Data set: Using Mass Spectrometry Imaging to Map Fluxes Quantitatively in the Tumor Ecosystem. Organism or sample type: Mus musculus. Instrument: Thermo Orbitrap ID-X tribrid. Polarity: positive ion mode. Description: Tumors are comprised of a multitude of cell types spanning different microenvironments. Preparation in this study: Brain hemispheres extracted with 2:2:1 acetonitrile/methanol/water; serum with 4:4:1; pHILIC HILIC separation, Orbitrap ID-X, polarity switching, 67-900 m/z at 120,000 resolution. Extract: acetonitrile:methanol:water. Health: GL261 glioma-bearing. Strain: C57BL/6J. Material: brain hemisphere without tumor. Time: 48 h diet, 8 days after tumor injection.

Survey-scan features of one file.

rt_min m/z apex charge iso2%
5.64 214.995 6.0e3 - -
5.64 204.123 5.9e3 - -
5.64 782.569 5.1e3 - -
5.64 194.117 5.1e3 - -
5.64 142.086 4.8e3 - -
5.64 200.128 4.6e3 - -
5.64 810.600 4.5e3 - -
5.64 210.133 4.0e3 - -
5.64 129.102 3.5e3 - -
5.64 154.122 3.3e3 - -
5.64 80.024 3.2e3 - -
5.64 309.042 3.1e3 - -
5.67 277.089 4.8e4 1 -
5.67 246.145 3.6e4 - -
5.67 190.107 3.4e4 - -
5.67 136.062 3.3e4 - -
5.67 261.058 3.1e4 - -
5.67 221.003 2.4e4 - -
5.67 145.986 2.3e4 - -
5.67 112.050 2.1e4 - -
5.67 320.091 1.5e4 - -
5.67 284.080 1.0e4 - -
5.67 371.113 8.9e3 - -
5.67 265.080 8.5e3 - -
5.67 133.063 7.8e3 - -
5.67 90.055 7.7e3 - -
5.67 283.042 7.6e3 - -
5.67 214.099 7.3e3 - -
5.67 363.090 7.2e3 - -
5.67 226.180 7.1e3 - -
5.67 236.076 6.9e3 - -
5.67 112.076 6.6e3 - -
5.67 127.123 6.3e3 - -
5.67 82.048 6.1e3 - -
5.67 70.065 5.9e3 - -
5.67 309.094 5.5e3 - -
5.67 270.108 5.3e3 - -
5.67 271.042 5.2e3 - -
5.67 427.378 4.8e3 - -
5.67 106.049 4.8e3 - -
5.67 160.097 4.6e3 - -
5.67 109.076 4.4e3 - -
5.67 163.133 4.3e3 - -
5.67 90.021 3.7e3 - -
5.67 691.598 3.5e3 - -
5.67 248.031 3.2e3 - -
5.67 154.061 3.0e3 - -
5.70 104.037 3.4e4 - -
5.70 202.180 2.1e4 1 -
5.70 220.081 1.8e4 - -
5.70 213.037 9.8e3 - -
5.70 365.174 9.2e3 - -
5.70 312.117 8.8e3 - -
5.70 233.063 8.5e3 - -
5.70 117.066 8.4e3 - -
5.70 103.075 7.2e3 - -
5.70 287.067 6.9e3 - -
5.70 596.077 6.2e3 - -
5.70 176.127 4.6e3 - -
5.70 243.047 3.5e3 - -
5.70 314.915 3.4e3 - -
5.70 214.253 2.9e3 - -
5.70 124.076 2.7e3 - -
5.73 259.045 3.7e4 - -
5.73 574.095 2.9e4 1 -
5.73 180.066 1.0e4 - -
5.73 389.104 9.0e3 - -
5.73 263.069 8.9e3 - -
5.73 281.027 8.4e3 - -
5.73 469.938 7.3e3 - -
5.73 152.071 5.1e3 - -
5.73 547.916 4.9e3 - -
5.73 286.140 4.4e3 - -
5.73 269.074 4.4e3 - -
5.73 128.070 4.2e3 - -
5.73 96.044 3.7e3 - -
5.73 88.039 2.6e3 - -
5.76 123.055 4.0e4 - -
5.76 84.081 7.0e3 - -
5.76 111.055 6.4e3 - -
5.76 394.333 4.6e3 - -
5.76 90.021 4.2e3 - -
5.76 113.071 3.3e3 - -
5.76 299.110 3.2e3 - -
5.76 77.013 2.8e3 - -
5.76 203.048 2.8e3 - -
5.80 365.113 6.0e4 1 -
5.80 127.073 4.7e4 - -
5.80 79.041 2.9e4 - -
5.80 176.128 2.7e4 - -
5.80 247.129 1.7e4 - -
5.80 213.073 1.6e4 - -
5.80 90.091 1.4e4 - -
5.80 134.081 1.1e4 - -
5.80 132.056 9.5e3 - -
5.80 145.133 8.9e3 - -
5.80 93.045 7.3e3 - -
5.80 236.113 6.2e3 - -
5.80 170.117 5.7e3 - -
5.80 223.021 5.3e3 - -
